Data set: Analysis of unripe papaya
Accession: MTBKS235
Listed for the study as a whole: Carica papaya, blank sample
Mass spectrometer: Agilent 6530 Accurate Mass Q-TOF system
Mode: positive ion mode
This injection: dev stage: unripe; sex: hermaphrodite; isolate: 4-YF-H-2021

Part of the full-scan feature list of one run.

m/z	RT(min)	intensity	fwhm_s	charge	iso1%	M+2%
158.964	0.96	5.9e3	39	-	-	-
158.966	1.20	5.6e3	3	-	-	-
158.963	1.34	6.6e3	27	1	7	-
146.164	1.55	1.5e4	5	1	12	-
308.215	1.55	1.4e4	5	1	17	-
922.010	1.62	1.4e4	1	-	-	-
423.954	1.64	6.4e3	5	-	-	-
410.923	1.64	5.7e3	5	-	-	-
138.972	1.64	4.4e3	6	-	-	-
152.036	1.64	2.6e4	7	-	-	-
272.952	1.64	4.7e3	6	-	-	-
168.050	1.65	7.4e4	7	-	-	-
224.990	1.65	5.4e4	6	-	-	-
112.007	1.65	5.4e4	7	-	-	-
111.010	1.65	5.3e4	7	-	-	-
153.033	1.65	2.2e4	7	-	-	-
282.030	1.65	2.0e4	5	-	-	-
68.983	1.65	1.9e4	8	-	-	-
382.928	1.65	1.4e4	5	-	-	-
243.002	1.65	1.3e4	6	-	-	-
267.013	1.65	1.3e4	6	1	22	-
312.920	1.65	9.8e3	6	1	30	-
398.906	1.65	7.2e3	5	-	-	-
83.034	1.65	6.2e3	7	-	-	-
67.020	1.65	5.0e3	8	-	-	-
385.926	1.65	4.9e3	5	-	-	-
70.980	1.65	4.6e3	7	-	-	-
440.967	1.65	4.2e3	5	-	-	-
110.009	1.65	2.9e5	7	-	-	-
223.989	1.65	1.9e5	6	-	-	-
127.024	1.65	1.3e5	7	-	-	-
182.962	1.65	9.7e4	6	-	-	-
225.987	1.65	5.7e4	6	1	17	9
183.963	1.65	2.7e4	6	-	-	-
128.025	1.65	2.5e4	7	-	-	-
239.966	1.65	2.1e4	6	-	-	-
185.065	1.65	1.7e4	7	-	-	-
270.946	1.65	7.9e3	6	-	-	-
296.943	1.65	7.8e3	6	-	-	-
398.904	1.65	6.9e3	4	-	-	-
184.023	1.65	5.2e3	7	-	-	-
638.882	1.65	4.9e3	5	-	-	-
337.965	1.65	4.2e3	6	-	-	-
69.984	1.65	4.2e3	6	-	-	-
151.035	1.66	1.4e5	7	-	-	-
198.939	1.66	3.7e4	6	1	19	16
184.960	1.66	2.9e4	6	1	17	-
66.019	1.66	2.0e4	7	-	-	-
214.915	1.66	9.1e3	6	-	-	-
640.881	1.66	5.4e3	5	-	-	-
426.910	1.66	5.3e3	4	-	-	-
299.044	1.66	4.6e3	6	-	-	-
125.986	1.66	5.5e4	7	-	-	-
84.960	1.66	4.6e4	7	-	-	-
241.003	1.66	4.0e4	6	-	-	-
169.051	1.66	1.6e4	7	-	-	-
242.003	1.66	1.5e4	6	-	-	-
170.049	1.66	1.2e4	8	-	-	-
384.926	1.66	1.1e4	6	-	-	-
256.980	1.66	8.9e3	5	-	-	-
383.929	1.66	8.7e3	6	-	-	-
68.017	1.66	5.6e3	7	-	-	-
400.905	1.66	4.6e3	6	-	-	-
425.953	1.66	4.6e3	5	-	-	-
265.015	1.67	3.7e4	6	-	-	-
143.001	1.67	2.9e4	8	-	-	-
129.022	1.67	2.1e4	7	-	-	-
268.948	1.67	1.4e4	6	-	-	-
251.159	1.67	1.1e4	8	1	18	-
283.030	1.67	7.3e3	6	-	-	-
266.016	1.67	1.3e4	6	-	-	-
284.030	1.67	7.0e3	5	1	21	-
269.948	1.67	6.9e3	5	-	-	-
255.939	1.67	1.0e4	8	-	-	-
114.987	1.67	4.9e3	7	-	-	-
309.163	1.74	1.9e4	4	1	15	-
158.966	1.75	5.5e3	6	-	-	-
246.175	1.75	4.5e3	4	-	-	-
147.111	1.75	4.8e4	4	-	-	-
130.085	1.76	1.6e4	4	1	8	-
326.123	1.76	1.5e4	3	1	19	7
318.125	1.76	9.5e3	2	-	-	-
164.072	1.77	7.4e4	4	1	8	7
102.054	1.77	1.9e4	4	1	7	-
110.069	1.77	5.4e3	3	-	-	-
308.113	1.77	4.3e3	3	-	-	-
156.075	1.77	5.3e4	3	1	8	-
175.117	1.77	7.6e4	4	1	8	-
162.074	1.78	3.8e4	3	1	8	-
342.136	1.78	3.5e4	3	1	15	4
180.084	1.78	2.3e4	3	1	7	-
337.169	1.79	4.2e3	4	-	-	-
189.157	1.79	4.0e4	5	1	12	-
140.009	1.79	4.3e3	5	-	-	-
227.112	1.79	4.2e3	5	-	-	-
213.072	1.80	8.9e3	5	-	-	-
251.028	1.81	9.1e3	4	1	12	17
320.863	1.81	8.0e3	3	-	-	-
231.986	1.81	5.2e3	3	-	-	-
302.060	1.81	4.9e3	5	-	-	-
526.752	1.82	6.0e3	3	-	-	-
542.726	1.83	5.0e4	3	1	7	53
458.765	1.83	3.5e4	3	1	6	44
626.686	1.83	1.2e4	3	1	10	66
546.724	1.83	6.4e3	3	-	-	-
274.870	1.83	5.8e3	3	-	-	-
878.571	1.83	5.5e3	2	1	38	-
442.791	1.83	4.4e3	3	-	-	-
290.844	1.83	1.1e5	3	1	4	30
122.923	1.83	8.8e4	3	1	2	16
206.883	1.83	5.5e4	3	1	2	21
374.805	1.83	9.1e3	3	-	-	-
794.608	1.83	5.7e3	2	-	-	-
712.648	1.83	5.6e3	2	-	-	-
710.647	1.84	8.2e3	2	-	-	-
294.842	1.84	4.3e3	3	-	-	-
218.040	1.84	3.1e4	5	-	-	-
460.849	1.85	1.8e4	2	1	8	35
628.771	1.85	1.7e4	2	1	12	55
544.806	1.85	1.4e4	2	1	9	40
266.157	1.85	9.1e3	3	1	15	-
642.790	1.85	4.9e3	2	1	17	-
558.828	1.85	4.6e3	2	-	-	-
380.091	1.85	3.7e4	6	-	-	-
292.930	1.85	3.2e4	2	1	6	21
376.891	1.85	1.8e4	2	1	10	30
630.851	1.85	5.2e3	1	-	-	-
714.817	1.85	5.0e3	2	-	-	-
474.868	1.85	4.2e3	2	-	-	-
390.906	1.86	9.0e3	2	-	-	-
546.897	1.86	8.2e3	1	-	-	-
306.947	1.86	7.9e3	1	-	-	-
382.090	1.86	4.5e3	6	-	-	-
208.970	1.86	1.2e5	2	1	6	15
462.936	1.86	1.0e4	1	-	-	-
476.954	1.86	8.6e3	1	-	-	-
378.978	1.86	6.7e4	1	1	11	22
222.986	1.86	5.0e4	2	1	7	16
262.066	1.86	2.6e4	3	1	9	-
646.960	1.86	4.6e3	1	-	-	-
392.994	1.87	4.2e4	1	1	12	24
563.001	1.87	1.5e4	1	1	16	37
548.985	1.87	1.2e4	1	1	18	28
407.009	1.87	6.2e3	1	-	-	-
577.016	1.87	5.9e3	2	1	25	40
733.008	1.87	5.7e3	1	1	39	48
747.023	1.87	4.7e3	1	-	-	-
371.022	1.87	1.1e4	2	1	16	23
381.088	1.87	8.7e3	4	-	-	-
541.030	1.87	6.1e3	2	1	26	29
555.044	1.87	5.3e3	2	1	18	29
171.015	1.88	4.7e4	2	1	5	9
385.039	1.88	6.2e3	2	-	-	-
222.027	1.88	4.9e3	3	-	-	-
185.030	1.88	9.8e4	2	1	7	8
167.020	1.88	1.0e4	2	-	-	-
333.066	1.89	6.2e4	3	1	13	10
347.081	1.89	4.3e4	3	1	13	10
224.110	1.89	3.6e4	3	-	-	-
433.148	1.89	5.5e3	4	1	33	-
287.081	1.89	4.9e3	4	-	-	-
337.168	1.89	4.6e3	3	-	-	-
342.136	1.89	5.5e4	3	1	15	3
206.100	1.89	9.9e3	3	-	-	-
87.055	1.90	4.2e4	5	-	-	-
301.096	1.90	5.3e3	5	1	30	-
315.112	1.90	4.2e3	4	-	-	-
133.059	1.91	6.2e5	5	-	-	-
134.059	1.91	3.7e4	6	1	13	-
116.033	1.91	3.2e4	5	1	7	-
463.149	1.91	6.5e3	5	-	-	-
447.163	1.91	5.1e3	4	-	-	-
104.106	1.91	4.8e3	3	-	-	-
184.071	1.91	2.1e4	5	-	-	-
243.180	1.91	1.4e4	3	1	15	34
278.101	1.91	6.9e3	6	-	-	-
295.111	1.92	2.3e5	6	-	-	-
259.089	1.92	2.7e4	9	1	14	-
74.023	1.92	1.0e4	5	-	-	-
147.075	1.92	1.8e6	6	-	-	-
130.048	1.92	1.0e6	6	1	6	1
277.101	1.92	4.6e4	7	-	-	-
268.104	1.92	1.1e4	5	-	-	-
258.107	1.92	6.8e3	6	-	-	-
220.079	1.93	7.0e3	7	-	-	-
250.091	1.93	6.0e3	7	-	-	-
238.087	1.93	4.3e3	8	-	-	-
84.044	1.93	5.8e4	6	-	-	-
101.070	1.93	1.0e4	6	-	-	-
148.075	1.94	1.3e5	5	1	12	-
88.041	1.94	7.2e3	5	-	-	-
296.113	1.94	2.9e4	7	1	22	-
102.055	1.94	7.1e3	7	-	-	-
74.059	1.94	5.7e3	6	-	-	-
211.069	1.94	4.4e3	7	-	-	-
311.129	1.95	1.6e4	8	-	-	-
274.104	1.95	4.4e3	4	-	-	-
309.126	1.95	6.3e5	7	-	-	-
120.064	1.95	3.1e4	6	-	-	-
291.116	1.96	4.7e4	7	-	-	-
